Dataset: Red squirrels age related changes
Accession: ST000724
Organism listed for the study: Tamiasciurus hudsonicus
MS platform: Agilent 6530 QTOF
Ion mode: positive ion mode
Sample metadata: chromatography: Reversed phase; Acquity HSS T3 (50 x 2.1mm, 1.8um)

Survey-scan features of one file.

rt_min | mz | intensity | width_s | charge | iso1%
23.88 | 876.611 | 4.7e3 | 12 | - | -
23.88 | 788.540 | 3.1e3 | 2 | - | -
23.88 | 858.597 | 3.0e3 | 4 | - | -
23.89 | 749.558 | 1.7e4 | 4 | 1 | 59
23.90 | 772.550 | 5.2e3 | 5 | - | -
23.90 | 383.266 | 4.8e3 | 5 | 2 | 40
23.90 | 766.539 | 4.2e3 | 7 | 1 | 57
23.90 | 836.606 | 3.5e3 | 11 | 1 | 59
23.90 | 860.630 | 3.2e3 | 3 | - | -
23.90 | 582.459 | 6.6e3 | 11 | - | -
23.90 | 812.615 | 5.8e3 | 3 | 1 | 49
23.90 | 859.638 | 5.4e3 | 3 | - | -
23.90 | 915.736 | 4.6e3 | 3 | 1 | 66
23.90 | 370.355 | 3.4e3 | 12 | - | -
23.90 | 599.477 | 3.1e3 | 7 | - | -
23.91 | 826.575 | 1.7e4 | 4 | 1 | 54
23.91 | 189.638 | 1.1e4 | 4 | 2 | 27
23.91 | 617.509 | 5.6e3 | 5 | 1 | 44
23.91 | 169.125 | 4.8e3 | 3 | - | -
23.92 | 396.746 | 7.2e3 | 4 | 2 | 54
23.92 | 569.393 | 5.7e3 | 4 | 1 | 37
23.92 | 425.340 | 4.7e3 | 3 | 1 | 34
23.93 | 673.583 | 5.4e3 | 10 | - | -
23.93 | 854.625 | 4.3e3 | 6 | 1 | 51
23.94 | 601.486 | 4.3e3 | 8 | 1 | 41
23.95 | 553.392 | 1.9e4 | 3 | 1 | 34
23.95 | 453.335 | 6.7e3 | 7 | 1 | 26
23.95 | 384.747 | 1.9e4 | 4 | 2 | 48
23.95 | 563.231 | 7.1e3 | 5 | 1 | 45
23.95 | 169.984 | 6.7e3 | 39 | - | -
23.95 | 450.300 | 5.6e3 | 4 | - | -
23.95 | 820.518 | 4.1e3 | 2 | 1 | 48
23.95 | 147.953 | 3.5e3 | 39 | - | -
23.95 | 205.987 | 3.4e3 | 51 | - | -
23.96 | 700.573 | 1.1e4 | 4 | - | -
23.97 | 826.546 | 1.4e4 | 5 | 1 | 55
23.97 | 141.960 | 1.2e4 | 49 | - | -
23.98 | 186.981 | 1.9e4 | 40 | - | -
23.98 | 849.689 | 9.1e3 | 10 | - | -
23.98 | 173.961 | 8.0e3 | 49 | - | -
23.98 | 116.986 | 6.0e3 | 40 | - | -
23.98 | 655.492 | 4.9e3 | 15 | 1 | 43
23.98 | 682.536 | 4.5e3 | 3 | 1 | 51
23.98 | 851.691 | 3.8e3 | 11 | - | -
23.99 | 715.576 | 2.0e4 | 4 | 1 | 48
23.99 | 907.770 | 9.0e3 | 11 | 1 | 59
23.99 | 737.557 | 8.8e3 | 5 | 1 | 53
23.99 | 681.508 | 8.7e3 | 6 | - | -
23.99 | 931.772 | 7.2e3 | 11 | 1 | 62
23.99 | 929.760 | 3.8e3 | 11 | 1 | 73
23.99 | 377.266 | 3.3e3 | 4 | - | -
24.00 | 879.742 | 2.2e4 | 15 | 1 | 56
24.00 | 99.969 | 1.8e4 | 40 | - | -
24.00 | 877.723 | 9.9e3 | 11 | 1 | 62
24.00 | 896.768 | 5.7e3 | 15 | - | -
24.00 | 909.782 | 5.0e3 | 11 | 1 | 67
24.00 | 176.953 | 4.4e3 | 39 | - | -
24.00 | 897.760 | 4.2e3 | 11 | 1 | 84
24.00 | 955.772 | 4.2e3 | 15 | 1 | 64
24.00 | 812.605 | 3.9e3 | 3 | - | -
24.00 | 155.003 | 3.7e3 | 39 | - | -
24.00 | 436.344 | 3.7e3 | 12 | 1 | 44
24.00 | 883.724 | 3.4e3 | 12 | - | -
24.00 | 74.097 | 3.2e3 | 15 | - | -
24.00 | 188.979 | 3.1e3 | 18 | - | -
24.00 | 145.954 | 2.2e4 | 40 | 1 | 10
24.00 | 140.995 | 1.5e4 | 40 | - | -
24.00 | 127.957 | 1.1e4 | 40 | - | -
24.00 | 174.958 | 7.1e3 | 39 | - | -
24.00 | 850.694 | 5.3e3 | 6 | - | -
24.00 | 167.011 | 5.2e3 | 37 | - | -
24.00 | 834.596 | 4.4e3 | 4 | 1 | 54
24.00 | 133.930 | 4.3e3 | 17 | - | -
24.00 | 891.712 | 4.0e3 | 13 | 1 | 69
24.00 | 98.962 | 3.9e3 | 40 | - | -
24.00 | 917.714 | 3.5e3 | 7 | 1 | 73
24.00 | 832.573 | 3.4e3 | 6 | - | -
24.01 | 906.759 | 5.4e3 | 15 | - | -
24.01 | 143.030 | 4.0e3 | 52 | - | -
24.02 | 409.754 | 1.1e4 | 4 | 2 | 52
24.03 | 113.976 | 4.5e3 | 39 | - | -
24.03 | 138.972 | 4.2e3 | 41 | - | -
24.03 | 718.543 | 3.6e3 | 3 | 1 | 60
24.03 | 214.988 | 3.1e3 | 50 | - | -
24.04 | 589.249 | 8.1e3 | 4 | 1 | 37
24.04 | 594.487 | 5.9e3 | 4 | 1 | 44
24.04 | 876.570 | 5.8e3 | 2 | 1 | 55
24.04 | 855.579 | 3.6e3 | 3 | 1 | 52
24.04 | 790.538 | 3.4e3 | 9 | 2 | 70
24.04 | 616.470 | 3.3e3 | 3 | 1 | 45
24.05 | 397.756 | 1.7e4 | 4 | 2 | 40
24.05 | 476.315 | 6.6e3 | 4 | 1 | 31
24.05 | 749.037 | 6.8e3 | 3 | 2 | 102
24.05 | 787.531 | 5.7e3 | 4 | - | -
24.05 | 752.042 | 4.9e3 | 3 | 1 | 53
24.05 | 793.549 | 4.6e3 | 4 | - | -
24.05 | 758.024 | 4.2e3 | 3 | - | -
24.06 | 400.764 | 1.8e4 | 7 | 2 | 46
24.06 | 380.252 | 1.5e4 | 7 | 2 | 42
24.06 | 401.763 | 8.9e3 | 7 | 2 | 43
24.06 | 381.250 | 6.5e3 | 8 | 2 | 45
24.06 | 379.253 | 4.3e3 | 8 | - | -
24.06 | 399.763 | 4.1e3 | 7 | 2 | 55
24.07 | 728.030 | 3.7e3 | 6 | 1 | 55
24.07 | 731.034 | 3.6e3 | 5 | - | -
24.07 | 397.262 | 3.4e3 | 7 | - | -
24.08 | 732.034 | 9.7e3 | 6 | 2 | 101
24.08 | 184.073 | 3.4e3 | 5 | - | -
24.12 | 761.034 | 8.1e3 | 4 | 2 | 107
24.12 | 831.569 | 7.2e3 | 6 | - | -
24.12 | 770.024 | 4.8e3 | 6 | 1 | 72
24.13 | 770.018 | 4.4e3 | 5 | 1 | 79
24.13 | 764.037 | 3.6e3 | 6 | 2 | 108
24.14 | 409.754 | 1.2e4 | 4 | 2 | 50
24.14 | 478.330 | 7.6e3 | 5 | 1 | 26
24.14 | 749.035 | 5.9e3 | 4 | 2 | 100
24.14 | 852.552 | 4.9e3 | 4 | 1 | 53
24.15 | 591.262 | 5.0e3 | 5 | 1 | 38
24.15 | 758.021 | 4.1e3 | 4 | - | -
24.15 | 397.755 | 1.5e4 | 5 | 2 | 44
24.15 | 790.534 | 1.3e4 | 4 | 1 | 52
24.15 | 752.039 | 3.1e3 | 5 | 2 | 114
24.15 | 783.029 | 3.0e3 | 3 | - | -
24.15 | 403.754 | 2.9e3 | 3 | 2 | 50
24.16 | 774.041 | 5.1e3 | 5 | 2 | 98
24.17 | 422.762 | 1.9e4 | 4 | 2 | 53
24.17 | 372.747 | 7.2e3 | 2 | 1 | 17
24.17 | 809.565 | 6.6e3 | 4 | - | -
24.17 | 800.526 | 4.3e3 | 5 | 2 | 78
24.17 | 804.034 | 3.5e3 | 7 | - | -
24.18 | 431.749 | 3.4e3 | 5 | 2 | 47
24.19 | 391.755 | 5.9e3 | 5 | - | -
24.20 | 502.331 | 1.2e4 | 6 | 1 | 33
24.20 | 788.539 | 4.1e3 | 2 | 1 | 54
24.20 | 792.036 | 3.3e3 | 5 | - | -
24.20 | 823.031 | 3.2e3 | 6 | 1 | 59
24.20 | 813.542 | 5.5e3 | 6 | 2 | 72
24.20 | 786.562 | 3.3e3 | 3 | - | -
24.21 | 801.542 | 1.1e4 | 5 | 2 | 95
24.21 | 419.748 | 8.1e3 | 5 | 2 | 53
24.21 | 337.167 | 7.8e3 | 5 | 1 | 21
24.21 | 615.263 | 7.6e3 | 7 | 1 | 46
24.21 | 810.537 | 5.7e3 | 6 | 1 | 77
24.21 | 811.028 | 4.7e3 | 5 | 2 | 95
24.21 | 762.539 | 4.6e3 | 4 | - | -
24.21 | 285.132 | 4.4e3 | 5 | 2 | 41
24.21 | 420.748 | 4.1e3 | 6 | 2 | 46
24.21 | 884.498 | 3.5e3 | 7 | 1 | 56
24.21 | 866.523 | 3.4e3 | 7 | 1 | 49
24.21 | 418.748 | 3.3e3 | 6 | 2 | 76
24.21 | 803.040 | 3.1e3 | 4 | - | -
24.23 | 775.048 | 1.1e4 | 4 | 2 | 97
24.23 | 778.058 | 4.8e3 | 4 | - | -
24.23 | 392.261 | 3.8e3 | 6 | - | -
24.23 | 814.542 | 3.6e3 | 5 | - | -
24.24 | 393.259 | 1.3e4 | 4 | 2 | 44
24.24 | 394.258 | 6.7e3 | 4 | 2 | 48
24.24 | 785.035 | 4.7e3 | 4 | - | -
24.24 | 748.560 | 4.6e3 | 4 | 2 | 109
24.24 | 389.757 | 3.4e3 | 4 | 2 | 64
24.25 | 824.523 | 5.7e3 | 6 | 1 | 65
24.25 | 872.537 | 3.1e3 | 7 | 1 | 52
24.25 | 99.969 | 1.3e4 | 13 | - | -
24.25 | 416.366 | 6.9e3 | 4 | - | -
24.25 | 417.369 | 3.6e3 | 4 | - | -
24.26 | 84.960 | 2.3e4 | 13 | - | -
24.26 | 140.995 | 1.2e4 | 13 | - | -
24.26 | 141.959 | 9.8e3 | 16 | - | -
24.26 | 413.265 | 5.3e3 | 11 | 1 | 33
24.26 | 101.965 | 4.9e3 | 13 | - | -
24.26 | 167.010 | 3.7e3 | 13 | - | -
24.26 | 854.564 | 3.3e3 | 9 | 1 | 52
24.26 | 671.575 | 3.2e3 | 5 | 1 | 53
24.27 | 145.954 | 1.6e4 | 13 | - | -
24.27 | 794.566 | 8.0e3 | 5 | 1 | 56
24.27 | 816.541 | 7.3e3 | 6 | 1 | 50
24.27 | 173.961 | 6.0e3 | 15 | - | -
24.27 | 142.990 | 4.9e3 | 13 | - | -
24.27 | 174.958 | 4.6e3 | 12 | - | -
24.27 | 750.045 | 4.1e3 | 3 | 2 | 84
24.27 | 369.352 | 3.9e3 | 13 | 1 | 37
24.27 | 113.976 | 3.2e3 | 15 | - | -
24.27 | 901.725 | 3.2e3 | 5 | 1 | 64
24.27 | 138.972 | 3.0e3 | 14 | - | -
24.28 | 127.957 | 8.3e3 | 13 | - | -
24.28 | 780.042 | 5.0e3 | 4 | - | -
24.28 | 159.982 | 4.7e3 | 13 | 1 | 20
24.28 | 753.046 | 4.6e3 | 4 | 1 | 40
24.28 | 777.035 | 4.4e3 | 4 | - | -
24.28 | 116.986 | 4.3e3 | 13 | - | -
24.28 | 812.508 | 4.3e3 | 2 | - | -
24.28 | 143.031 | 3.2e3 | 38 | - | -
24.29 | 752.026 | 6.3e3 | 3 | - | -
24.29 | 822.526 | 5.3e3 | 5 | - | -
24.29 | 182.970 | 4.8e3 | 16 | - | -
24.29 | 469.366 | 3.5e3 | 4 | 1 | 42
24.29 | 760.520 | 3.0e3 | 2 | 2 | 87
24.30 | 311.152 | 4.9e3 | 4 | - | -
24.30 | 407.251 | 3.5e3 | 4 | 2 | 64
24.30 | 738.045 | 3.3e3 | 3 | 2 | 114
24.30 | 770.568 | 1.3e4 | 7 | 1 | 47
24.30 | 372.273 | 1.1e4 | 4 | 2 | 42
24.30 | 792.548 | 8.2e3 | 4 | 1 | 41
24.30 | 788.537 | 6.7e3 | 5 | 2 | 102
24.30 | 792.041 | 4.8e3 | 3 | - | -
24.30 | 797.529 | 3.2e3 | 4 | 2 | 109
24.31 | 591.263 | 8.7e3 | 9 | - | -
24.33 | 444.260 | 3.4e3 | 4 | - | -
24.34 | 825.540 | 1.7e4 | 4 | 2 | 105
24.34 | 834.536 | 9.3e3 | 3 | 2 | 81
24.34 | 908.496 | 3.0e3 | 4 | 1 | 52
24.35 | 431.748 | 7.4e3 | 5 | - | -
24.35 | 385.167 | 5.8e3 | 5 | 1 | 25
24.35 | 430.748 | 4.1e3 | 5 | 2 | 55
24.35 | 832.582 | 9.4e3 | 5 | 1 | 53
24.35 | 432.748 | 4.1e3 | 4 | 2 | 52
24.35 | 720.563 | 3.6e3 | 5 | 1 | 43
24.35 | 890.521 | 3.0e3 | 5 | - | -
24.36 | 478.330 | 1.8e4 | 8 | 1 | 30
24.36 | 739.572 | 8.3e3 | 4 | 1 | 66
24.36 | 786.528 | 8.0e3 | 3 | 1 | 50
24.36 | 766.552 | 5.2e3 | 5 | 1 | 42
24.36 | 592.265 | 3.5e3 | 8 | 1 | 40
24.36 | 722.516 | 3.3e3 | 5 | 1 | 59
24.36 | 378.273 | 3.0e3 | 4 | 2 | 52
24.37 | 813.539 | 1.1e4 | 3 | 2 | 88
24.37 | 816.549 | 6.8e3 | 4 | 2 | 81
24.37 | 822.533 | 5.5e3 | 2 | 2 | 105
24.38 | 419.749 | 5.6e3 | 3 | 2 | 55
24.38 | 361.166 | 5.6e3 | 4 | 1 | 24
24.38 | 420.748 | 3.0e3 | 3 | 2 | 43
24.39 | 801.538 | 1.6e4 | 4 | 2 | 101
24.39 | 811.029 | 7.5e3 | 3 | - | -
24.39 | 418.748 | 3.7e3 | 3 | 2 | 50
24.39 | 812.022 | 3.7e3 | 3 | - | -
24.40 | 801.541 | 1.4e4 | 5 | 2 | 113
24.42 | 740.525 | 4.2e3 | 3 | - | -
24.42 | 789.543 | 4.2e3 | 4 | 2 | 97
24.50 | 716.525 | 5.3e3 | 4 | 1 | 53
24.50 | 777.543 | 1.6e4 | 4 | 2 | 96
24.50 | 786.531 | 8.3e3 | 3 | 2 | 77
24.51 | 804.554 | 2.0e4 | 10 | 1 | 73
24.51 | 789.540 | 4.3e3 | 6 | 2 | 84
24.51 | 410.762 | 4.2e3 | 5 | 2 | 50
24.51 | 420.259 | 4.0e3 | 9 | 2 | 65
24.51 | 406.750 | 3.7e3 | 5 | - | -
24.52 | 478.330 | 1.4e4 | 6 | 1 | 25
24.52 | 591.263 | 7.0e3 | 6 | 1 | 41
24.52 | 407.748 | 5.9e3 | 5 | 2 | 43
24.52 | 743.604 | 3.7e3 | 5 | 1 | 51
24.53 | 806.056 | 6.3e3 | 5 | - | -
24.54 | 811.583 | 1.6e4 | 5 | - | -
24.54 | 802.547 | 1.4e4 | 4 | 2 | 88
24.54 | 812.037 | 6.2e3 | 5 | - | -
24.54 | 836.544 | 4.0e3 | 3 | 2 | 85
24.55 | 827.556 | 6.0e3 | 4 | 2 | 102
24.55 | 361.168 | 3.1e3 | 5 | 1 | 28
24.55 | 432.756 | 3.8e3 | 5 | 2 | 74
24.56 | 766.546 | 1.1e4 | 6 | 1 | 51
24.56 | 768.559 | 1.1e4 | 4 | 1 | 48
24.56 | 127.958 | 4.0e3 | 10 | - | -
24.57 | 815.557 | 8.7e3 | 5 | 2 | 103
24.57 | 791.049 | 5.7e3 | 6 | - | -
24.57 | 716.556 | 4.3e3 | 5 | 1 | 49
24.57 | 824.544 | 4.2e3 | 7 | 2 | 119
24.57 | 794.057 | 4.1e3 | 5 | - | -
24.57 | 173.961 | 3.0e3 | 11 | - | -
24.58 | 799.544 | 3.7e3 | 10 | 2 | 84
24.59 | 792.585 | 9.4e3 | 8 | 1 | 61
24.59 | 814.556 | 3.9e3 | 10 | - | -
24.59 | 819.061 | 3.7e3 | 6 | - | -
24.60 | 504.345 | 1.3e4 | 6 | 1 | 31
24.60 | 337.168 | 8.4e3 | 9 | 1 | 20
24.60 | 420.756 | 6.7e3 | 7 | 2 | 48
24.60 | 419.758 | 4.1e3 | 7 | - | -
24.60 | 790.569 | 2.2e4 | 5 | 1 | 50
24.60 | 803.556 | 1.6e4 | 7 | 2 | 100
24.60 | 812.550 | 1.3e4 | 6 | 2 | 57
24.60 | 617.278 | 6.8e3 | 6 | 1 | 45
24.60 | 805.056 | 4.1e3 | 8 | - | -
24.61 | 742.541 | 1.0e4 | 5 | 1 | 50
24.61 | 141.959 | 6.3e3 | 10 | - | -
24.61 | 764.525 | 3.4e3 | 4 | 1 | 46
24.61 | 886.510 | 3.0e3 | 7 | 1 | 60
24.62 | 143.959 | 2.1e4 | 10 | - | -
24.62 | 431.388 | 1.8e4 | 4 | 1 | 32
24.62 | 84.960 | 1.5e4 | 9 | - | -
24.62 | 168.982 | 1.4e4 | 10 | 1 | 20
24.62 | 430.380 | 1.2e4 | 4 | - | -
24.62 | 99.969 | 8.0e3 | 10 | - | -
24.62 | 818.566 | 7.2e3 | 7 | 1 | 54
24.62 | 140.995 | 6.2e3 | 10 | - | -
24.62 | 429.373 | 4.4e3 | 4 | - | -
24.62 | 868.537 | 3.2e3 | 7 | 1 | 52
24.62 | 433.267 | 3.2e3 | 7 | 1 | 38
24.63 | 748.530 | 2.1e4 | 4 | 1 | 44
24.63 | 184.985 | 1.7e4 | 10 | 1 | 8
24.63 | 145.954 | 8.1e3 | 10 | - | -
24.63 | 820.585 | 7.7e3 | 5 | 1 | 50
24.63 | 770.519 | 5.2e3 | 3 | 1 | 44
24.64 | 385.281 | 7.1e3 | 3 | 2 | 53
24.64 | 777.067 | 6.1e3 | 4 | 1 | 53
24.65 | 733.613 | 2.0e4 | 7 | - | -
24.65 | 754.591 | 1.2e4 | 7 | - | -
24.65 | 478.331 | 7.4e3 | 4 | 1 | 30
24.65 | 363.183 | 3.9e3 | 4 | - | -
24.68 | 592.267 | 3.3e3 | 10 | - | -
24.70 | 755.595 | 3.8e3 | 8 | - | -
24.70 | 925.515 | 3.1e3 | 11 | 1 | 67
24.72 | 718.575 | 1.3e4 | 5 | 1 | 41
24.72 | 781.558 | 6.9e3 | 7 | - | -
24.72 | 857.584 | 4.0e3 | 9 | 1 | 44
24.72 | 671.574 | 4.0e3 | 8 | 1 | 53
24.72 | 402.763 | 3.5e3 | 6 | 2 | 45
24.72 | 903.741 | 3.1e3 | 5 | 1 | 62
24.73 | 746.516 | 1.6e4 | 4 | 1 | 50
24.73 | 822.593 | 5.2e3 | 3 | - | -
24.73 | 805.550 | 3.3e3 | 7 | 2 | 52
24.74 | 816.586 | 1.5e4 | 5 | 1 | 54
24.74 | 591.265 | 7.3e3 | 11 | - | -
24.74 | 381.741 | 3.0e3 | 4 | 2 | 62
24.75 | 838.573 | 3.2e3 | 5 | - | -
24.75 | 783.047 | 3.6e3 | 6 | - | -
24.76 | 386.763 | 6.7e3 | 4 | 2 | 45
24.76 | 575.269 | 3.9e3 | 7 | 1 | 42
24.76 | 795.051 | 3.1e3 | 7 | - | -
24.77 | 390.765 | 1.0e4 | 4 | 2 | 53
24.77 | 856.581 | 6.9e3 | 9 | - | -
24.78 | 775.562 | 8.5e3 | 5 | - | -
24.78 | 776.555 | 4.2e3 | 3 | 1 | 46
24.79 | 700.528 | 1.6e4 | 4 | 1 | 49
24.79 | 141.959 | 9.6e3 | 8 | - | -
24.79 | 405.770 | 8.8e3 | 5 | 2 | 47
24.79 | 722.510 | 6.8e3 | 4 | 1 | 41
24.79 | 399.753 | 3.8e3 | 4 | 2 | 69
24.79 | 792.051 | 3.0e3 | 8 | - | -
24.80 | 145.955 | 1.3e4 | 7 | 1 | 11
24.80 | 173.961 | 4.7e3 | 8 | - | -
24.80 | 167.008 | 3.2e3 | 4 | - | -
24.80 | 84.960 | 2.3e4 | 7 | - | -
24.80 | 424.775 | 1.2e4 | 5 | 2 | 58
24.80 | 99.969 | 1.1e4 | 7 | - | -
24.80 | 127.957 | 6.7e3 | 7 | - | -
24.80 | 101.965 | 5.1e3 | 7 | - | -
24.80 | 182.969 | 4.6e3 | 4 | - | -
24.80 | 142.990 | 4.4e3 | 7 | - | -
24.80 | 167.011 | 3.8e3 | 8 | - | -
24.80 | 159.983 | 3.7e3 | 7 | 1 | 17
24.80 | 504.344 | 3.3e3 | 5 | 1 | 26
24.80 | 174.959 | 3.2e3 | 6 | - | -
24.81 | 140.995 | 1.0e4 | 7 | - | -
24.81 | 415.771 | 5.1e3 | 5 | 2 | 49
24.82 | 577.283 | 5.2e3 | 4 | 1 | 41
24.82 | 809.062 | 4.5e3 | 4 | - | -
24.82 | 116.986 | 4.2e3 | 7 | - | -
24.82 | 812.064 | 3.0e3 | 4 | - | -
24.83 | 403.772 | 1.9e4 | 3 | 2 | 54
24.83 | 412.760 | 9.4e3 | 4 | 2 | 70
24.83 | 413.758 | 5.2e3 | 4 | 2 | 59
24.83 | 787.568 | 4.9e3 | 3 | - | -
24.84 | 398.288 | 4.3e3 | 5 | - | -
24.84 | 788.056 | 3.3e3 | 4 | - | -
24.85 | 780.584 | 1.1e4 | 3 | - | -
24.85 | 784.057 | 6.0e3 | 3 | - | -
24.85 | 822.597 | 4.2e3 | 4 | 1 | 55
24.85 | 787.057 | 3.7e3 | 5 | - | -
24.86 | 819.607 | 5.8e3 | 4 | 1 | 39
24.92 | 788.545 | 8.7e3 | 8 | 2 | 85
24.92 | 771.575 | 5.2e3 | 5 | 2 | 95
24.93 | 779.561 | 2.1e4 | 6 | 2 | 86
24.93 | 781.057 | 4.9e3 | 8 | - | -
24.93 | 421.268 | 4.4e3 | 11 | 2 | 66
24.93 | 718.540 | 4.1e3 | 5 | 1 | 50
24.94 | 478.329 | 1.8e4 | 9 | 1 | 28
24.94 | 780.570 | 1.7e4 | 6 | 1 | 36
24.94 | 339.183 | 7.8e3 | 9 | 1 | 25
24.94 | 804.567 | 5.4e3 | 4 | 2 | 70
24.94 | 407.757 | 4.1e3 | 7 | - | -
24.94 | 813.585 | 3.6e3 | 7 | - | -
24.94 | 862.512 | 3.3e3 | 7 | - | -
24.95 | 726.544 | 8.0e3 | 7 | 1 | 43
24.95 | 844.544 | 3.8e3 | 4 | - | -
24.95 | 758.581 | 8.0e3 | 8 | 1 | 47
24.95 | 755.601 | 4.0e3 | 6 | - | -
24.96 | 733.621 | 1.4e4 | 5 | 1 | 50
24.96 | 800.066 | 3.0e3 | 6 | 1 | 57
24.97 | 805.607 | 8.5e3 | 5 | - | -
24.97 | 797.602 | 6.7e3 | 5 | - | -
24.97 | 817.063 | 6.6e3 | 5 | - | -
24.97 | 797.065 | 4.7e3 | 7 | - | -
24.97 | 820.069 | 3.2e3 | 8 | - | -
24.97 | 800.584 | 3.2e3 | 5 | - | -
24.98 | 416.780 | 1.3e4 | 5 | 2 | 55
24.98 | 141.959 | 7.9e3 | 9 | - | -
24.98 | 159.982 | 3.6e3 | 9 | - | -
24.98 | 426.765 | 3.6e3 | 5 | 2 | 47
24.99 | 790.568 | 1.0e4 | 9 | - | -
24.99 | 425.768 | 6.6e3 | 5 | 2 | 57
24.99 | 748.576 | 6.4e3 | 5 | 1 | 49
24.99 | 834.071 | 4.3e3 | 5 | - | -
